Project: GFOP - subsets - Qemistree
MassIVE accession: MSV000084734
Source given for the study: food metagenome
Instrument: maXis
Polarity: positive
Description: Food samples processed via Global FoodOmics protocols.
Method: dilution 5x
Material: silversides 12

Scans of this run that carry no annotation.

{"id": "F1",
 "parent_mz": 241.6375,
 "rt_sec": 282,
 "peaks": [[98.0061, 9], [109.1013, 10], [113.0182, 18], [115.0326, 10], [123.0784, 18], [127.0327, 83], [128.0401, 100], [129.0446, 10], [139.0307, 28], [141.0484, 62], [142.0497, 14], [154.0415, 31], [155.0500, 21], [156.0589, 86], [157.0425, 9], [158.0733, 11], [185.0383, 31], [202.0640, 99]]}

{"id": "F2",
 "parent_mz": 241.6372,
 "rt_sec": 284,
 "peaks": [[91.0529, 5], [105.0681, 6], [109.0996, 5], [113.0162, 7], [123.0788, 5], [127.0322, 45], [128.0401, 100], [129.0387, 7], [139.0333, 24], [141.0476, 51], [154.0434, 15], [155.0535, 14], [156.0595, 35], [157.0418, 6], [158.0721, 6], [185.0399, 20], [202.0645, 69], [216.0804, 7]]}

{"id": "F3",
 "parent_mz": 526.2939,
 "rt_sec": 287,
 "peaks": [[127.0334, 8], [141.0495, 6], [156.0583, 13], [158.0738, 5], [198.0693, 10], [202.0629, 13], [244.0754, 88], [245.0751, 11], [246.0696, 7], [265.2149, 4], [508.2849, 100], [509.2869, 34], [510.2820, 12]]}

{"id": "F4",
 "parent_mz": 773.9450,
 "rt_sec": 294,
 "peaks": [[319.2421, 4], [337.2523, 21], [338.2555, 5], [462.2675, 100], [463.2706, 30], [464.2690, 9], [480.2778, 29], [481.2811, 9], [498.2878, 15], [499.2914, 4]]}

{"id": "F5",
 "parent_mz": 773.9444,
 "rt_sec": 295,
 "peaks": [[319.2423, 5], [337.2527, 21], [338.2555, 6], [462.2674, 100], [463.2708, 29], [464.2685, 9], [480.2776, 27], [481.2818, 9], [498.2880, 14]]}

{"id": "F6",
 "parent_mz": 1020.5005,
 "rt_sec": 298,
 "peaks": [[120.0807, 9], [261.1225, 25], [276.1353, 6], [332.1606, 30], [333.1624, 6], [369.1245, 6], [389.1818, 100], [390.1847, 22], [502.2660, 50], [503.2693, 15], [554.2082, 11], [615.3491, 18], [616.3532, 8], [667.2939, 7], [716.3977, 7], [738.3275, 6], [910.4089, 9], [1020.4996, 21]]}

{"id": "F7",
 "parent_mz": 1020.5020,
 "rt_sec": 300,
 "peaks": [[120.0803, 9], [261.1232, 26], [262.1298, 5], [276.1319, 7], [332.1600, 34], [333.1634, 12], [389.1830, 100], [390.1815, 20], [502.2664, 52], [503.2722, 23], [554.2048, 12], [615.3547, 22], [616.3572, 8], [716.4013, 7], [738.3259, 7], [739.3279, 5], [910.4191, 8], [1020.5020, 19]]}

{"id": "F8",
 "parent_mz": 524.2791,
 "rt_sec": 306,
 "peaks": [[81.0700, 4], [127.0328, 4], [141.0458, 6], [156.0583, 6], [184.0738, 5], [198.0685, 4], [200.0862, 6], [202.0626, 16], [244.0748, 89], [245.0777, 7], [246.0676, 5], [281.2120, 16], [282.2128, 4], [398.1388, 4], [398.1752, 7], [399.1832, 5], [508.3148, 7], [524.2810, 100]]}

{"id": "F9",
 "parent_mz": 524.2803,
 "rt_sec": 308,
 "peaks": [[127.0324, 7], [128.0384, 4], [156.0584, 5], [198.0694, 4], [200.0851, 5], [202.0636, 21], [244.0742, 100], [245.0796, 9], [246.0704, 5], [263.1975, 9], [281.2103, 17], [398.1762, 23], [399.1792, 6], [508.3199, 5], [524.2798, 99]]}

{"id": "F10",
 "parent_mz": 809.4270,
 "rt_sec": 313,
 "peaks": [[120.0802, 28], [133.0635, 10], [219.1087, 7], [229.1191, 7], [246.1478, 11], [261.1205, 57], [262.1272, 9], [276.1368, 7], [332.1603, 47], [389.1820, 100], [390.1859, 31], [402.1627, 8], [489.2624, 6], [502.2651, 33], [503.2687, 13], [515.2468, 8], [615.3459, 16], [716.3923, 6]]}

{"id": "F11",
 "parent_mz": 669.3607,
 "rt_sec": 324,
 "peaks": [[409.2429, 2], [482.2422, 2], [622.0300, 45], [623.0311, 6], [669.3602, 100]]}

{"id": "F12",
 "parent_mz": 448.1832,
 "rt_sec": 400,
 "peaks": [[329.1686, 4], [330.0716, 3], [424.2103, 10], [430.1753, 7], [448.1858, 100]]}

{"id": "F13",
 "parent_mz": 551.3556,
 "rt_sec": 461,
 "peaks": [[184.0723, 14], [293.2823, 3], [367.3183, 9], [551.3560, 100]]}

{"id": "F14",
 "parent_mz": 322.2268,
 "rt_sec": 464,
 "peaks": [[83.0861, 5], [95.0844, 6], [100.9916, 5], [112.0287, 13], [112.9924, 4], [121.0320, 5], [131.0021, 21], [149.0130, 41], [167.0227, 16], [223.0488, 24], [267.1642, 9], [285.1748, 22], [286.1812, 4], [303.1834, 100], [304.1881, 12]]}

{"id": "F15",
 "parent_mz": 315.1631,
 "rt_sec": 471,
 "peaks": [[97.9674, 4], [115.9778, 3], [141.0205, 3], [149.0631, 5], [155.0392, 4], [159.0320, 3], [165.0111, 3], [185.0502, 6], [197.0485, 3], [203.0562, 3], [209.0793, 2], [213.0810, 3], [215.0606, 6], [225.0830, 4], [228.0652, 2], [243.0918, 6], [282.1144, 3], [315.1628, 100]]}

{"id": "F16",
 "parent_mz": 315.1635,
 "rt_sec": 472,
 "peaks": [[97.9668, 4], [115.9792, 4], [123.0127, 4], [128.9867, 3], [137.0282, 4], [141.0239, 3], [146.9974, 4], [149.0256, 3], [149.0578, 4], [185.0488, 5], [197.0489, 4], [199.0643, 4], [203.0578, 4], [215.0586, 7], [216.0671, 4], [225.0797, 4], [243.0902, 6], [315.1636, 100]]}

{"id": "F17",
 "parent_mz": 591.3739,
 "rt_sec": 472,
 "peaks": [[315.1639, 100], [316.1663, 20], [333.1741, 34], [334.1771, 7]]}

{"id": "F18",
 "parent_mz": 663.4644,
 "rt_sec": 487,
 "peaks": [[339.2601, 12], [351.2532, 13], [622.0269, 26], [663.4695, 100]]}

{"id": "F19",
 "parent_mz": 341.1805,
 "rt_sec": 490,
 "peaks": [[123.0101, 2], [141.0212, 3], [145.1021, 2], [148.0040, 2], [157.0162, 2], [183.0343, 4], [184.0409, 2], [189.0390, 2], [197.0867, 2], [201.0446, 6], [202.0509, 3], [211.0657, 2], [223.0694, 3], [229.0697, 2], [241.0732, 3], [251.0970, 3], [303.1295, 2], [341.1792, 100]]}

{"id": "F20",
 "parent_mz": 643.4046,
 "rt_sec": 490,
 "peaks": [[341.1790, 100], [342.1825, 20], [359.1892, 11]]}

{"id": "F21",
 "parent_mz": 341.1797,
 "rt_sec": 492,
 "peaks": [[110.9752, 7], [167.0384, 10], [183.0335, 6], [202.0531, 14], [203.0640, 5], [211.0627, 7], [223.0689, 5], [229.0746, 8], [341.1793, 100]]}

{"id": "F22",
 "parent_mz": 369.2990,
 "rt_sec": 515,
 "peaks": [[317.2006, 5], [324.3252, 9], [369.2985, 100]]}

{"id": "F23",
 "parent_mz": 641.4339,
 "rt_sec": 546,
 "peaks": [[283.2667, 6], [639.4017, 4], [641.4330, 100]]}

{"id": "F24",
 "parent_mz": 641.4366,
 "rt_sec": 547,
 "peaks": [[283.2637, 5], [641.4358, 100]]}

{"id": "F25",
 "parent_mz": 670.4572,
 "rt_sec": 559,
 "peaks": [[622.0308, 5], [667.4062, 12], [668.4077, 6], [670.4575, 100]]}

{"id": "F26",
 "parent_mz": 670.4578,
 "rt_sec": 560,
 "peaks": [[184.0735, 7], [622.0237, 2], [667.4055, 7], [670.4573, 100]]}

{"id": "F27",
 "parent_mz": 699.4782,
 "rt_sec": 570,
 "peaks": [[184.0727, 22], [699.4762, 100]]}

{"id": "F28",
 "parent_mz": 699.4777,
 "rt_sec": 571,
 "peaks": [[184.0736, 29], [185.0785, 3], [337.1002, 3], [371.2376, 2], [699.4756, 100]]}

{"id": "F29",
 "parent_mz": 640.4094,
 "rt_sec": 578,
 "peaks": [[153.0030, 5], [283.2640, 6], [617.3979, 8], [617.9089, 5], [640.4095, 100]]}

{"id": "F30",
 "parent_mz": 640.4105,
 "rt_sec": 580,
 "peaks": [[617.4018, 8], [640.4113, 100]]}

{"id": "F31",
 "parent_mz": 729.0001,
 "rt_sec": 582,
 "peaks": [[184.0228, 3], [184.0736, 42], [727.4697, 8], [728.9996, 100]]}

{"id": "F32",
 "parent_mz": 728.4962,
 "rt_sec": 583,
 "peaks": [[184.0736, 21], [728.4977, 100]]}

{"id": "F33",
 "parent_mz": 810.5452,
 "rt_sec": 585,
 "peaks": [[184.0733, 100], [185.0759, 5], [385.2750, 7], [669.4886, 31], [670.4930, 15], [810.5465, 6]]}

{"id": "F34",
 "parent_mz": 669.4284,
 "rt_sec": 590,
 "peaks": [[184.0745, 21], [311.2902, 3], [312.3050, 3], [622.0267, 4], [646.4246, 9], [646.9337, 4], [667.4052, 13], [669.4310, 100]]}

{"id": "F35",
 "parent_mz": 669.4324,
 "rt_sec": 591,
 "peaks": [[124.9990, 5], [184.0730, 32], [622.0269, 8], [646.4237, 8], [667.4020, 19], [669.4272, 100]]}

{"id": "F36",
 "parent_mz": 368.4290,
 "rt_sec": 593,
 "peaks": [[324.3253, 18], [325.3297, 6], [368.4261, 100]]}

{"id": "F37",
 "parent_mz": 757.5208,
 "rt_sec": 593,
 "peaks": [[184.0730, 64], [185.0751, 4], [447.2861, 3], [755.4640, 9], [757.5183, 100]]}

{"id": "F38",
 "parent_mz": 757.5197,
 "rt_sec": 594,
 "peaks": [[117.0922, 2], [184.0720, 32], [185.0766, 2], [447.2931, 1], [563.3766, 1], [697.5143, 2], [755.4566, 7], [757.5200, 100]]}

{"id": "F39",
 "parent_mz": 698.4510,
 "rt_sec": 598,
 "peaks": [[184.0736, 7], [514.4617, 3], [638.4495, 5], [675.4512, 3], [676.4469, 2], [698.4515, 100]]}

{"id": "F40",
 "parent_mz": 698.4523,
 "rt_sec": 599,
 "peaks": [[87.0412, 2], [184.0744, 5], [514.4605, 5], [638.4505, 4], [639.4521, 2], [675.4613, 4], [675.9485, 6], [676.4431, 2], [676.9532, 2], [698.4518, 100]]}

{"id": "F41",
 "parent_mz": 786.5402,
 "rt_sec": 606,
 "peaks": [[184.0734, 34], [185.0755, 2], [505.3432, 1], [784.4885, 2], [786.5397, 100]]}

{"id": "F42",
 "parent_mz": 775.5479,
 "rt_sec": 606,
 "peaks": [[117.0918, 6], [157.1181, 7], [175.1279, 11], [184.0741, 100], [185.0782, 8], [186.1232, 10], [233.1749, 6], [387.2860, 6], [389.2523, 8], [445.2785, 5], [447.2912, 8], [505.3365, 14], [563.3787, 9], [569.4647, 5], [621.4235, 6], [633.4858, 5], [679.4689, 10], [737.4824, 5]]}

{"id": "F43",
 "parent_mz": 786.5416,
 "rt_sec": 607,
 "peaks": [[164.0114, 2], [184.0732, 31], [185.0748, 2], [505.3390, 3], [563.3772, 2], [605.5588, 1], [643.4738, 2], [644.4716, 2], [784.4825, 3], [786.5396, 100]]}

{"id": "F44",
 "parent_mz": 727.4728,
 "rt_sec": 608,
 "peaks": [[87.0436, 5], [184.0713, 4], [339.2868, 3], [340.2958, 1], [417.2433, 3], [583.4589, 2], [704.4682, 4], [704.9839, 2], [727.4722, 100]]}

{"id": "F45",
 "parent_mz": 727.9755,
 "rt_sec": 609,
 "peaks": [[87.0415, 3], [184.0736, 9], [339.2920, 6], [390.2820, 2], [533.3221, 2], [591.3748, 2], [704.4723, 6], [704.9730, 5], [705.4691, 3], [727.9736, 100]]}

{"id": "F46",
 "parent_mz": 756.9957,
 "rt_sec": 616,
 "peaks": [[184.0743, 25], [185.0759, 2], [733.4762, 3], [733.9907, 5], [734.9923, 2], [755.4518, 16], [756.9932, 100]]}

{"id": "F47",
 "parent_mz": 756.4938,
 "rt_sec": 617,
 "peaks": [[184.0735, 16], [475.2823, 1], [533.3297, 1], [591.3698, 1], [733.4905, 4], [733.9966, 4], [734.4968, 2], [756.4929, 100]]}

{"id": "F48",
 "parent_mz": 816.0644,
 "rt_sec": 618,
 "peaks": [[184.0730, 100], [185.0777, 7], [814.5462, 9], [816.0625, 94]]}

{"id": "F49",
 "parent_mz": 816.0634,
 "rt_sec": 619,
 "peaks": [[184.0728, 68], [185.0787, 3], [337.1060, 3], [814.5493, 9], [816.0629, 100]]}

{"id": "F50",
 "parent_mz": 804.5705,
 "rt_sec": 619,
 "peaks": [[115.0746, 4], [117.0898, 15], [157.1030, 10], [175.1342, 11], [184.0725, 100], [185.0757, 5], [233.1730, 4], [313.2014, 6], [331.2084, 7], [389.2534, 10], [447.2910, 17], [448.2916, 5], [505.3355, 12], [563.3820, 8], [621.4202, 10], [679.4631, 11], [737.4971, 8], [795.5507, 8]]}

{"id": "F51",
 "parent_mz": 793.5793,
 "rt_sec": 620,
 "peaks": [[97.1009, 4], [108.0859, 15], [115.0785, 5], [117.0912, 13], [137.1058, 9], [157.1235, 14], [175.1335, 10], [184.0741, 100], [185.0746, 6], [233.1703, 7], [385.2657, 4], [405.3083, 5], [605.5495, 7], [649.5101, 7], [651.5371, 13], [652.5313, 5], [653.5505, 5], [790.5352, 5]]}

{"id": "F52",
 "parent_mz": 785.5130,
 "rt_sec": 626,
 "peaks": [[87.0449, 2], [184.0733, 24], [185.0785, 2], [359.2126, 2], [591.3665, 2], [647.5054, 5], [707.4431, 2], [763.0156, 3], [763.5371, 2], [785.5150, 100]]}

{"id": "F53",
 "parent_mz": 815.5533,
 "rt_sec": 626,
 "peaks": [[184.0737, 100], [185.0771, 8], [673.5226, 27], [674.5273, 13], [815.5621, 37]]}

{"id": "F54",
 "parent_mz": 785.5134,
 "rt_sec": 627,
 "peaks": [[87.0440, 1], [184.0732, 17], [185.0786, 2], [203.1285, 1], [417.2494, 2], [475.2874, 2], [533.3253, 2], [592.3615, 1], [647.5078, 2], [648.5069, 1], [649.4091, 2], [707.4470, 1], [725.4500, 1], [762.5023, 3], [763.0087, 3], [763.5110, 1], [783.5369, 1], [785.5144, 100]]}

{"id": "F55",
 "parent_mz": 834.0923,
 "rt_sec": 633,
 "peaks": [[115.0744, 19], [117.0903, 32], [157.1028, 12], [175.1311, 18], [184.0724, 100], [186.1231, 27], [233.1783, 14], [313.1989, 13], [389.2525, 24], [445.2773, 13], [447.2943, 26], [505.3337, 40], [563.3763, 34], [621.4202, 21], [679.4542, 20], [680.4645, 13], [737.5044, 29], [795.5511, 22]]}

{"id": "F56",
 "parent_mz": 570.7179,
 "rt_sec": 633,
 "peaks": [[184.0725, 5], [570.7160, 100]]}

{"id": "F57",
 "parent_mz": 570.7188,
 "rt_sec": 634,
 "peaks": [[282.2742, 5], [570.7183, 100]]}

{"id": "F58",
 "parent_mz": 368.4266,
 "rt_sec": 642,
 "peaks": [[324.3271, 16], [325.3305, 7], [368.4259, 100]]}

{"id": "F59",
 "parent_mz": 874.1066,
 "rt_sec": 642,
 "peaks": [[184.0737, 30], [389.2502, 2], [447.2885, 3], [506.3501, 2], [563.3792, 3], [615.4888, 2], [621.4234, 2], [737.5049, 2], [870.7341, 3], [871.7357, 11], [872.5898, 10], [874.1052, 100]]}

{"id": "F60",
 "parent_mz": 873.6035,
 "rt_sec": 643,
 "peaks": [[117.0927, 1], [157.1019, 1], [175.1317, 1], [184.0728, 9], [186.1228, 1], [331.2116, 1], [371.2455, 1], [447.2908, 2], [505.3204, 1], [563.3805, 1], [621.4147, 2], [679.4623, 1], [737.5150, 1], [795.5493, 1], [870.7222, 1], [871.7323, 5], [873.6017, 100]]}

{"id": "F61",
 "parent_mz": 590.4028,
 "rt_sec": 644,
 "peaks": [[587.5486, 11], [588.5555, 8], [590.3995, 100]]}

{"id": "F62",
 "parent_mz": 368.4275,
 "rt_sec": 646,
 "peaks": [[324.3262, 17], [325.3280, 3], [368.4259, 100]]}

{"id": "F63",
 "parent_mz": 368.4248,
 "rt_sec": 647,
 "peaks": [[324.3293, 11], [368.4247, 100]]}

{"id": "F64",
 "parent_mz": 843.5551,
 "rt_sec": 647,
 "peaks": [[87.0453, 1], [184.0735, 7], [203.1237, 1], [229.1436, 2], [417.2461, 1], [475.2885, 2], [476.2934, 1], [533.3268, 2], [591.3741, 2], [649.4091, 2], [699.5388, 2], [700.5378, 1], [707.4647, 2], [766.4953, 1], [821.0510, 2], [821.5605, 2], [841.5793, 2], [843.5554, 100]]}

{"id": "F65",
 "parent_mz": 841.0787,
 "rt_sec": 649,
 "peaks": [[87.0472, 16], [184.0724, 100], [200.1197, 30], [475.2816, 27], [533.3306, 16], [591.3740, 27], [649.4169, 18], [699.5343, 44], [700.5333, 17], [707.4454, 19], [707.4803, 17], [756.4961, 15], [765.4982, 22], [820.5422, 19], [821.5552, 16], [823.5438, 18], [841.0854, 15]]}

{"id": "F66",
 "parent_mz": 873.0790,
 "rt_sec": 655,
 "peaks": [[87.0449, 1], [184.0744, 10], [200.1192, 2], [203.1285, 1], [417.2468, 2], [475.2914, 2], [533.3174, 1], [591.3782, 2], [615.5067, 2], [649.4147, 1], [707.4578, 2], [765.4784, 2], [823.5400, 2], [824.5606, 1], [869.7115, 2], [869.7433, 2], [870.7383, 2], [873.0801, 100]]}

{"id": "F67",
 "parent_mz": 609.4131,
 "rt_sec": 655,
 "peaks": [[279.2764, 4], [606.4385, 3], [607.5291, 6], [609.4119, 100]]}

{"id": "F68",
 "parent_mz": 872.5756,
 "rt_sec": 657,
 "peaks": [[87.0457, 1], [184.0731, 4], [200.1200, 4], [417.2470, 2], [418.2461, 1], [475.2931, 2], [533.3364, 1], [591.3715, 3], [649.4211, 3], [707.4608, 1], [765.4921, 1], [823.5298, 1], [849.5736, 1], [869.7293, 2], [870.1053, 2], [870.5971, 2], [870.7396, 1], [872.5783, 100]]}

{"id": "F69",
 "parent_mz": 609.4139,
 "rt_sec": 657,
 "peaks": [[310.3062, 2], [447.2982, 2], [607.5252, 3], [609.4128, 100]]}

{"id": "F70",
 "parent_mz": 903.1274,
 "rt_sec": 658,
 "peaks": [[117.0857, 1], [157.1033, 1], [175.1340, 1], [186.1243, 1], [244.1642, 1], [447.2938, 1], [505.3346, 2], [563.3775, 2], [621.4340, 1], [679.4535, 2], [735.4975, 3], [736.5037, 2], [737.4978, 2], [873.0856, 1], [873.5885, 1], [901.6112, 7], [903.1257, 100]]}

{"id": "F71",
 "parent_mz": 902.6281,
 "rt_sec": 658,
 "peaks": [[115.0783, 1], [117.0903, 1], [157.1025, 1], [175.1297, 1], [186.1228, 2], [215.1458, 1], [505.3380, 2], [563.3847, 2], [621.4188, 2], [679.4595, 1], [680.4617, 1], [735.5007, 1], [736.4954, 1], [737.5024, 2], [738.5085, 1], [853.6008, 1], [898.7455, 1], [902.6237, 100]]}

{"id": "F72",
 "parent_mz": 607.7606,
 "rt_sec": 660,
 "peaks": [[280.2637, 53], [389.2411, 64], [605.3565, 49], [605.4329, 100]]}

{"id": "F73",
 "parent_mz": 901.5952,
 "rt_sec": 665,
 "peaks": [[117.0924, 1], [175.1299, 2], [184.0752, 2], [200.1260, 1], [264.1783, 1], [417.2467, 2], [475.2875, 2], [533.3281, 2], [591.3715, 3], [649.4110, 4], [707.4573, 2], [719.4894, 1], [823.5392, 1], [878.6135, 1], [881.6011, 1], [898.7342, 1], [899.6175, 2], [901.5981, 100]]}

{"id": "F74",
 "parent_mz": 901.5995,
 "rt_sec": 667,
 "peaks": [[157.1207, 1], [200.1211, 1], [417.2494, 1], [591.3748, 2], [649.4147, 2], [707.4524, 1], [708.4515, 1], [765.5045, 2], [766.5147, 1], [823.5458, 2], [878.5781, 1], [879.1177, 1], [881.5781, 1], [898.7502, 1], [899.1268, 2], [899.6163, 2], [899.7471, 1], [901.5991, 100]]}
